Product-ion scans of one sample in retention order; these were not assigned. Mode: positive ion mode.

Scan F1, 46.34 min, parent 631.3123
m/z 82.0206(458), 83.0110(3308), 92.0104(765), 165.0904(614), 179.1042(1144), 194.1272(2622), 225.0918(4082), 240.1157(644), 285.1126(1193), 309.7346(538), 318.6638(520), 322.8600(511), 518.2568(575), 631.3119(9999).

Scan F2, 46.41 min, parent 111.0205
m/z 78.9950(348), 87.0046(420), 88.0048(6406), 97.0100(9999), 106.0151(1365), 111.0210(477).

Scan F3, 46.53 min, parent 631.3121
m/z 83.0108(1838), 92.0113(610), 165.0885(707), 178.7974(561), 179.1039(894), 194.1281(2409), 225.0923(2469), 285.1127(1048), 327.9857(620), 353.7412(570), 367.1913(945), 375.4026(622), 410.4530(617), 631.3131(9999).

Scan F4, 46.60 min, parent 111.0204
m/z 78.9949(352), 88.0047(6835), 97.0099(9999), 106.0151(1374), 111.0207(632).

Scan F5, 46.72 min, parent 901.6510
m/z 92.0119(1575), 329.1717(734), 455.3119(9110), 469.3281(9999), 483.3415(714), 548.9510(716), 748.6716(669), 851.3339(670).

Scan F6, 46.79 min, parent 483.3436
m/z 71.0864(296), 222.1419(357), 249.2338(388), 329.1722(1108), 483.3423(9999).

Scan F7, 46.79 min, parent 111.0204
m/z 78.9950(339), 88.0048(6948), 97.0099(9999), 106.0151(1354), 111.0208(503).

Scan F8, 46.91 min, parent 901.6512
m/z 92.0128(1579), 256.1619(563), 329.1771(640), 389.9480(490), 455.3131(9501), 469.3285(9999), 681.6027(666), 743.7499(872).

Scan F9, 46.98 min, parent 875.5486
m/z 92.0122(372), 317.0839(2029), 429.2100(9999), 469.3286(5146).

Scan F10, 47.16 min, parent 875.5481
m/z 317.0848(1942), 429.2100(9999), 469.3283(4445).

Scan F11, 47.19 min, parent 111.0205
m/z 88.0047(6464), 97.0099(9999), 106.0151(1579), 111.0207(693).

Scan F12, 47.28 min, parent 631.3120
m/z 83.0109(1990), 92.0130(718), 165.0881(684), 179.1051(936), 194.1281(2700), 225.0920(2824), 285.1101(737), 367.1899(771), 631.3128(9999).

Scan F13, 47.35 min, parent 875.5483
m/z 92.0125(328), 317.0848(1691), 429.2098(9999), 469.3289(5122), 681.5179(336).

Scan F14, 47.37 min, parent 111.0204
m/z 78.9950(516), 78.9997(335), 88.0048(6562), 97.0099(9999), 106.0153(1164), 111.0209(622).

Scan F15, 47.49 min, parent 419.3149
m/z 57.0708(5429), 71.0863(9999), 85.1018(3733), 92.0092(572), 92.0142(978), 149.0233(7753), 157.1039(446), 272.7321(456).

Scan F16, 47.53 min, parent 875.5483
m/z 74.9592(353), 138.9379(332), 317.0858(1770), 336.0413(318), 360.0199(319), 408.3397(365), 429.2095(9999), 439.6839(365), 444.9105(361), 469.3286(4453), 501.7137(469), 608.4634(353).

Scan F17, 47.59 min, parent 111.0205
m/z 78.9952(363), 88.0048(5820), 97.0099(9999), 106.0151(1227), 111.0209(699).

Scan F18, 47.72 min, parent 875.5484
m/z 84.0302(525), 196.0845(518), 212.8174(650), 317.0858(2033), 429.2099(9999), 469.3281(5844), 833.8880(674), 849.5936(651).

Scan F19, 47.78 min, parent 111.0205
m/z 69.0707(366), 78.9951(391), 78.9995(383), 88.0048(6742), 97.0099(9999), 106.0153(1185), 111.0209(612).

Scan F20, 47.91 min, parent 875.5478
m/z 92.0141(488), 317.0844(1643), 429.2095(9999), 469.3281(3352), 485.5103(490), 855.0862(514).

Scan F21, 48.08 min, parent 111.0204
m/z 78.9952(416), 88.0048(5522), 97.0099(9999), 106.0152(1267), 111.0208(807).

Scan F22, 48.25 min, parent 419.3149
m/z 57.0708(5165), 71.0863(8388), 80.1035(609), 85.1018(4406), 92.0118(2064), 149.0232(9999), 197.0074(659).

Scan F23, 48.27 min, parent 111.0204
m/z 78.9950(515), 88.0048(6762), 97.0099(9999), 106.0150(1428), 111.0208(681).

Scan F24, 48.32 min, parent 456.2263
m/z 57.0708(2839), 71.0863(3625), 78.9677(358), 95.8960(327), 105.0008(956), 138.9339(9853), 167.8251(368), 168.9446(9999), 214.9500(9057), 327.0743(528).

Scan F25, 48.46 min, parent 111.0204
m/z 78.9951(475), 88.0048(6991), 92.0130(577), 97.0099(9999), 106.0151(1479), 111.0209(669).

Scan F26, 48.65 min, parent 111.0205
m/z 78.9950(445), 88.0048(7826), 92.0112(383), 97.0099(9999), 106.0150(1306), 111.0210(466).

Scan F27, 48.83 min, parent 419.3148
m/z 57.0708(6357), 71.0862(9999), 81.1146(469), 85.1018(4863), 92.0112(1521), 136.1232(456), 149.0231(7821), 171.1118(488), 217.9023(550), 277.7779(562).

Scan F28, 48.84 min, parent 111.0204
m/z 78.9951(397), 88.0047(7826), 92.0133(691), 97.0099(9999), 106.0151(969), 111.0209(519).

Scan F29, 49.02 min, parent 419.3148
m/z 55.9543(529), 57.0708(6122), 71.0863(9999), 85.1018(5087), 92.0089(663), 92.0137(1557), 149.0233(9374), 222.8183(684), 227.8133(814), 233.9178(774), 290.7165(671), 308.7691(684).

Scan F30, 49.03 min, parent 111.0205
m/z 88.0048(5571), 97.0099(9999), 106.0151(1443), 111.0208(947).

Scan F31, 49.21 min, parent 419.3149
m/z 57.0708(5048), 71.0864(9999), 85.1018(4687), 91.9937(572), 92.0095(1087), 107.9354(514), 149.0232(9086), 194.7990(595), 196.9365(674).

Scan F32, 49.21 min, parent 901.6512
m/z 72.9319(535), 180.7801(526), 305.1368(485), 427.2796(716), 455.3133(9027), 469.3285(9999), 497.3568(1001), 681.5593(758).

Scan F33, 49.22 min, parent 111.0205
m/z 88.0048(6391), 92.0140(408), 97.0100(9999), 106.0151(1429), 111.0208(552).

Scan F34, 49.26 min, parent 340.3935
m/z 60.0817(1308), 92.0137(644), 185.1984(710), 234.2726(612), 279.8757(597), 340.3937(9999).

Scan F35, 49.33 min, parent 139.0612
m/z 57.9356(1905), 69.0456(6196), 98.9618(484), 111.0670(936), 115.9643(2475), 116.9721(9999), 121.0398(546), 139.0614(7079).

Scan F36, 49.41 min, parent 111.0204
m/z 88.0048(5439), 97.0100(9999), 106.0151(2010), 111.0208(558).

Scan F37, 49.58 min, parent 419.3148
m/z 57.0708(6225), 71.0863(9999), 85.1018(3947), 92.0088(818), 92.0149(771), 143.0409(409), 149.0233(8593), 154.9906(392), 166.9214(362), 379.0736(451).

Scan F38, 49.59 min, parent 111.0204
m/z 78.9950(451), 88.0048(7572), 97.0099(9999), 106.0149(1570), 111.0209(583).

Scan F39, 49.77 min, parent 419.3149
m/z 57.0708(5805), 71.0863(9999), 85.1018(4155), 149.0232(9169), 167.0332(342).

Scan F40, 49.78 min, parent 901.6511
m/z 90.8715(595), 133.0828(467), 225.1065(466), 441.2967(2071), 455.3123(9540), 469.3282(9999), 483.3462(1099), 681.5690(897).

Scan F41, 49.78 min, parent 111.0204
m/z 78.9950(506), 88.0048(7065), 97.0099(9999), 106.0149(1095), 111.0209(485).

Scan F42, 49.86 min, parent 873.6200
m/z 64.9683(416), 92.0127(534), 126.0035(336), 189.9752(354), 427.2817(7973), 441.2939(757), 455.3125(1103), 469.3285(9999), 686.6666(477).

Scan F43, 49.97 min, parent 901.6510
m/z 151.0050(489), 158.8286(489), 177.0445(554), 393.4536(510), 441.2956(2490), 455.3127(9999), 469.3279(8612), 483.3413(2043), 681.5706(655), 753.7513(560).

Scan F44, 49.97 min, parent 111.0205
m/z 78.9949(442), 88.0048(6674), 97.0099(9999), 106.0150(1138), 111.0208(503).

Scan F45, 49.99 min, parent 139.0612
m/z 57.9357(2103), 69.0455(5434), 88.9925(366), 97.9540(414), 98.9615(637), 111.0666(774), 112.0511(464), 115.9642(2536), 116.9720(9999), 121.0394(806), 139.0611(7065).

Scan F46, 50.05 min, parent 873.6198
m/z 92.0107(705), 114.0508(441), 165.1782(517), 322.6784(541), 329.1721(842), 364.9362(576), 427.2815(8603), 441.2956(2783), 455.3139(2474), 469.3281(9999), 550.1127(660), 681.0783(687), 681.8262(604), 795.8489(718).

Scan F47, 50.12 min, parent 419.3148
m/z 57.0708(6113), 71.0863(9999), 85.1018(4985), 127.1481(420), 149.0233(7406), 167.0340(317).

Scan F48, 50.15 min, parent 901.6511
m/z 171.0035(406), 441.2959(4350), 455.3123(8627), 469.3289(9999), 483.3450(5009), 494.8311(456), 647.1677(496), 818.2828(467).

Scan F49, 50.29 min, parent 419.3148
m/z 57.0708(5751), 71.0863(9999), 85.1018(5566), 127.1483(445), 149.0232(6869).

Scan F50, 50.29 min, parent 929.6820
m/z 77.8879(471), 111.8516(494), 161.9426(456), 349.6523(511), 364.7896(516), 405.8493(484), 429.0296(581), 441.2943(533), 469.3279(9896), 481.8287(552), 483.3441(9999), 511.3747(1271), 517.0699(493), 593.1476(565).

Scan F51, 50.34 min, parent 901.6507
m/z 148.0659(625), 424.8436(564), 441.2955(5390), 455.3121(9970), 469.3287(9999), 483.3444(7026), 564.0509(627), 681.5562(839).

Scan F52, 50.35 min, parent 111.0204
m/z 78.9950(470), 88.0048(5888), 97.0099(9999), 106.0150(1528), 111.0208(661).

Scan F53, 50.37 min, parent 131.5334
m/z 60.0452(411), 62.9299(4741), 74.0607(348), 78.9996(622), 86.0971(1416), 88.0047(6142), 97.0100(9999), 100.0145(725), 106.0149(857), 115.9643(3005), 116.9719(537), 121.0393(364), 121.9661(5497).

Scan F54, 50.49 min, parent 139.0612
m/z 57.9357(1766), 69.0455(4680), 83.0861(411), 111.0663(473), 115.9643(2428), 116.9721(9999), 139.0612(6064).

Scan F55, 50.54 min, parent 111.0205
m/z 88.0048(6259), 97.0099(9999), 106.0151(1020), 111.0208(561).

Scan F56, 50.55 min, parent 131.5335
m/z 60.0455(727), 62.9299(8256), 86.0970(2243), 88.0048(4497), 97.0100(8266), 106.0150(1027), 115.9643(1371), 116.9724(815), 121.9662(9999).

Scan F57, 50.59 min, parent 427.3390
m/z 92.0102(7475), 149.9134(4209), 249.0726(3891), 324.3260(9999).

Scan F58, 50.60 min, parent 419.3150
m/z 57.0708(6000), 71.0863(9999), 85.1018(5180), 127.1483(475), 149.0233(8305), 167.0336(317).

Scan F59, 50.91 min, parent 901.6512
m/z 112.0547(458), 291.0880(479), 309.1897(510), 329.1743(546), 380.3700(503), 441.2954(3781), 455.2554(784), 455.3134(9999), 469.3285(9921), 483.3434(4397), 492.2775(516), 516.9862(550), 887.6248(584).

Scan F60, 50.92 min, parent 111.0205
m/z 78.9950(354), 88.0048(6415), 97.0099(9999), 106.0153(1439), 111.0211(603).

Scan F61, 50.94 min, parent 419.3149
m/z 57.0708(6347), 71.0863(9999), 85.1018(5043), 127.1482(430), 149.0232(9052).

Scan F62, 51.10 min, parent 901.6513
m/z 187.0397(417), 293.8025(454), 329.1718(861), 441.2965(3325), 455.3122(9999), 469.3286(9726), 483.3429(2920), 702.0698(460), 722.5308(470), 880.0771(497).

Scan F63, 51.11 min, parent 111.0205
m/z 88.0048(6489), 97.0100(9999), 106.0151(1213), 111.0208(524).

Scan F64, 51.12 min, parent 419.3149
m/z 57.0708(5766), 71.0863(9389), 85.1018(4902), 127.1482(341), 149.0232(9999).

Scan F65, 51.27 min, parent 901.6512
m/z 92.0094(384), 92.0146(341), 171.0051(315), 329.1708(438), 441.2985(1277), 455.3121(9999), 469.3282(8949), 483.3441(1407), 651.6561(307), 681.5944(360).

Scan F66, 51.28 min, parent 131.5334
m/z 62.9299(8232), 86.0970(1824), 88.0048(7309), 97.0100(7450), 106.0155(1136), 115.9642(2073), 121.9664(9999).

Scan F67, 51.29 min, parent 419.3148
m/z 57.0708(5190), 71.0863(8642), 85.1018(4650), 127.1484(436), 149.0232(9999), 167.0335(334).

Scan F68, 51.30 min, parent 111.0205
m/z 78.9949(335), 88.0048(6913), 97.0100(9999), 106.0151(1136), 111.0210(342).

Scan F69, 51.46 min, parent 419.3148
m/z 57.0708(5092), 71.0863(8012), 85.1018(4157), 127.1485(355), 149.0233(9999).

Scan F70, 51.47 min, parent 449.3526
m/z 57.0708(8193), 58.0741(2673), 71.0863(9999), 72.0896(3708), 85.1018(8334), 86.1051(2680), 90.9852(707), 92.0107(1052), 138.1398(680), 149.0231(5400), 150.0266(4328), 151.0278(2335), 388.2849(758), 436.0161(809).

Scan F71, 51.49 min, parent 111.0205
m/z 78.9950(420), 88.0048(6166), 97.0100(9999), 106.0151(1238), 111.0208(643).

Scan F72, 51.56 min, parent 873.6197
m/z 117.9075(605), 265.8630(643), 427.2821(2898), 441.2976(8754), 455.3119(9999), 469.3297(3545), 534.6467(623), 555.2708(699), 681.6003(796), 721.7001(742).

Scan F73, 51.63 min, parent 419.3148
m/z 57.0708(4152), 71.0863(6567), 85.1018(3994), 149.0233(9999).

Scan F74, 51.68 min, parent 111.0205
m/z 88.0048(5869), 97.0100(9999), 106.0151(1127), 111.0209(483).

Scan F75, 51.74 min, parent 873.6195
m/z 77.8737(650), 92.0108(1185), 102.9884(571), 223.1933(698), 401.7615(641), 427.2802(1892), 441.2960(7582), 450.8205(659), 455.3123(9999), 469.3275(4357), 614.7169(823), 634.9613(737), 841.4830(782).

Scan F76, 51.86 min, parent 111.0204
m/z 88.0049(5878), 97.0100(9999), 106.0150(1004), 111.0206(417).

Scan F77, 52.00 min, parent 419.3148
m/z 57.0708(3972), 71.0863(7011), 85.1017(2946), 92.0132(368), 149.0232(9999).

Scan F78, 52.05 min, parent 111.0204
m/z 78.9952(360), 88.0048(6733), 92.0117(313), 97.0099(9999), 106.0151(1305), 111.0207(341).

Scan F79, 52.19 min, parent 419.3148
m/z 57.0708(3725), 71.0863(6264), 85.1018(3374), 92.0124(430), 127.1482(460), 149.0232(9999).

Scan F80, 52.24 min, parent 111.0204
m/z 78.9950(312), 88.0048(6923), 97.0099(9999), 106.0149(1227), 111.0210(404).

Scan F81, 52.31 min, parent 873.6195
m/z 61.9808(537), 92.0099(681), 114.0889(669), 375.9152(765), 427.2809(2257), 441.2975(7861), 455.3124(9999), 469.3288(2391), 616.9677(809), 681.5610(1352), 796.8068(891), 848.5829(856).

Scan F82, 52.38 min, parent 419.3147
m/z 57.0708(3803), 71.0863(6567), 85.1018(3276), 92.0136(439), 149.0232(9999).

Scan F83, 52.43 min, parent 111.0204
m/z 78.9950(397), 78.9994(321), 88.0048(6572), 92.0122(308), 97.0099(9999), 106.0150(1186), 111.0208(498).

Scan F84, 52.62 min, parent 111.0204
m/z 88.0048(7563), 97.0099(9999), 106.0151(957), 111.0208(420).

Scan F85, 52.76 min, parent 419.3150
m/z 57.0708(3208), 71.0863(5722), 85.1018(2993), 92.0112(420), 127.1481(371), 149.0232(9999).

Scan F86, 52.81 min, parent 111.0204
m/z 88.0048(7504), 97.0099(9999), 106.0151(1482), 111.0211(310).

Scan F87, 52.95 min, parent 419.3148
m/z 57.0708(3159), 71.0863(5239), 85.1018(2281), 92.0120(305), 149.0232(9999).

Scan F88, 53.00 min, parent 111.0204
m/z 88.0048(6186), 97.0099(9999), 106.0150(1005), 111.0208(424).

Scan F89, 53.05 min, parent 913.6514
m/z 92.0102(1064), 291.0584(704), 329.1714(1786), 467.3122(9999), 469.3286(9521).

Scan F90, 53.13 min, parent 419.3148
m/z 55.0536(324), 57.0708(4880), 71.0863(5732), 85.1019(3989), 120.8332(354), 149.0232(9999), 167.0334(427), 207.2396(381), 238.8903(362), 327.7398(405), 373.6783(355).

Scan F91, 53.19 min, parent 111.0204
m/z 78.9950(314), 88.0048(6879), 97.0099(9999), 106.0151(1568), 111.0207(448).

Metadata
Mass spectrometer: Q Exactive
Material: sewage sludge
Method: iterative inclusion list acquisition
Title: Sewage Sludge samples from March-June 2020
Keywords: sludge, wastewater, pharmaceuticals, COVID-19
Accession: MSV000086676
